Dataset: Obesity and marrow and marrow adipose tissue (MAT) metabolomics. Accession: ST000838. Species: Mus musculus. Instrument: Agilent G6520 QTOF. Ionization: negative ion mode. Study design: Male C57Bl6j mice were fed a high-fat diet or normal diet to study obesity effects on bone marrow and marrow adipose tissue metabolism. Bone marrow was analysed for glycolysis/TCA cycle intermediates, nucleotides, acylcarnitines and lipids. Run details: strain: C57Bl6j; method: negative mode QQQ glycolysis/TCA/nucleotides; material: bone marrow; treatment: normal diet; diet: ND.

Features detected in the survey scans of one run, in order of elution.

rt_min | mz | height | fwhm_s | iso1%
1.71 | 286.913 | 2.2e3 | 7 | -
1.71 | 210.932 | 1.8e3 | 9 | -
1.71 | 197.809 | 1.6e3 | 8 | -
1.71 | 486.255 | 1.4e3 | 8 | -
1.71 | 154.949 | 1.0e3 | 8 | -
1.73 | 195.811 | 1.4e3 | 8 | -
1.73 | 141.017 | 1.1e3 | 13 | -
1.74 | 461.271 | 2.8e3 | 12 | 35
1.74 | 517.293 | 1.2e3 | 9 | -
1.74 | 154.947 | 1.1e3 | 9 | -
1.76 | 503.277 | 2.0e3 | 24 | -
1.76 | 525.255 | 1.4e3 | 10 | -
1.78 | 817.562 | 3.3e3 | 7 | -
1.78 | 723.515 | 2.4e3 | 5 | -
1.78 | 748.531 | 2.1e3 | 6 | -
1.78 | 746.517 | 1.5e3 | 17 | -
1.78 | 584.352 | 1.4e3 | 4 | -
1.78 | 569.280 | 1.4e3 | 10 | -
1.78 | 497.242 | 1.3e3 | 11 | -
1.78 | 765.532 | 1.2e3 | 8 | -
1.78 | 481.226 | 1.2e3 | 8 | -
1.78 | 453.214 | 1.2e3 | 10 | -
1.78 | 697.352 | 1.1e3 | 10 | -
1.78 | 699.361 | 1.1e3 | 11 | 45
1.78 | 753.532 | 1.0e3 | 7 | -
1.79 | 516.324 | 4.5e3 | 8 | -
1.79 | 582.375 | 4.4e3 | 23 | -
1.79 | 555.339 | 4.4e3 | 21 | -
1.79 | 540.367 | 3.9e3 | 18 | -
1.79 | 542.345 | 3.4e3 | 19 | -
1.79 | 722.510 | 3.0e3 | 18 | -
1.79 | 529.288 | 2.0e3 | 25 | -
1.79 | 583.359 | 2.0e3 | 5 | -
1.79 | 560.332 | 1.9e3 | 15 | -
1.79 | 559.328 | 1.9e3 | 28 | -
1.79 | 518.317 | 1.8e3 | 16 | -
1.79 | 517.309 | 1.8e3 | 8 | -
1.79 | 527.267 | 1.7e3 | 15 | -
1.79 | 467.212 | 1.7e3 | 8 | -
1.79 | 528.293 | 1.5e3 | 29 | -
1.79 | 455.210 | 1.5e3 | 8 | -
1.79 | 471.239 | 1.5e3 | 8 | -
1.79 | 495.246 | 1.3e3 | 10 | -
1.79 | 603.334 | 1.2e3 | 10 | -
1.79 | 741.521 | 1.2e3 | 6 | -
1.79 | 439.207 | 1.2e3 | 9 | -
1.79 | 599.302 | 1.1e3 | 9 | -
1.79 | 613.309 | 1.1e3 | 6 | -
1.81 | 580.355 | 3.9e3 | 22 | -
1.81 | 579.339 | 2.3e3 | 6 | -
1.81 | 581.350 | 2.1e3 | 8 | -
1.81 | 566.382 | 1.9e3 | 21 | 44
1.81 | 469.220 | 1.8e3 | 10 | -
1.81 | 544.342 | 1.8e3 | 20 | -
1.81 | 515.284 | 1.6e3 | 14 | -
1.81 | 501.269 | 1.5e3 | 13 | -
1.81 | 571.296 | 1.1e3 | 19 | -
1.83 | 487.287 | 4.3e3 | 21 | -
1.83 | 805.587 | 1.6e3 | 7 | -
1.83 | 470.255 | 1.4e3 | 24 | -
1.83 | 357.189 | 1.2e3 | 8 | -
1.83 | 485.250 | 1.2e3 | 15 | -
1.83 | 511.260 | 1.2e3 | 6 | -
1.84 | 239.062 | 4.4e3 | 20 | -
1.84 | 313.090 | 3.2e3 | 9 | -
1.84 | 461.280 | 2.6e3 | 15 | -
1.84 | 489.281 | 2.3e3 | 29 | -
1.84 | 301.167 | 1.3e3 | 8 | -
1.86 | 314.083 | 1.0e3 | 8 | -
1.88 | 671.279 | 2.3e3 | 10 | 41
1.89 | 790.553 | 4.6e3 | 18 | 51
1.89 | 417.317 | 4.0e3 | 7 | -
1.89 | 223.030 | 3.6e3 | 20 | -
1.89 | 165.043 | 3.2e3 | 20 | -
1.89 | 764.541 | 2.8e3 | 18 | 52
1.89 | 541.365 | 2.5e3 | 8 | -
1.89 | 601.512 | 2.1e3 | 16 | -
1.89 | 750.545 | 2.0e3 | 18 | -
1.89 | 846.606 | 1.8e3 | 13 | -
1.89 | 688.548 | 1.6e3 | 14 | -
1.89 | 718.551 | 1.4e3 | 16 | -
1.89 | 397.184 | 1.3e3 | 17 | -
1.89 | 240.063 | 1.2e3 | 15 | -
1.89 | 483.244 | 1.2e3 | 4 | -
1.89 | 383.203 | 1.1e3 | 13 | -
1.89 | 590.482 | 1.1e3 | 28 | -
1.91 | 766.535 | 4.9e3 | 18 | 54
1.91 | 844.597 | 4.8e3 | 15 | 54
1.91 | 570.469 | 4.4e3 | 15 | 41
1.91 | 393.269 | 4.3e3 | 19 | -
1.91 | 742.547 | 3.4e3 | 20 | 53
1.91 | 866.588 | 3.0e3 | 12 | 47
1.91 | 564.539 | 3.0e3 | 10 | -
1.91 | 782.569 | 2.6e3 | 14 | -
1.91 | 651.484 | 2.6e3 | 11 | -
1.91 | 365.246 | 2.5e3 | 15 | -
1.91 | 752.544 | 2.5e3 | 19 | -
1.91 | 579.348 | 2.5e3 | 4 | -
1.91 | 728.550 | 2.4e3 | 16 | -
1.91 | 461.359 | 2.2e3 | 14 | -
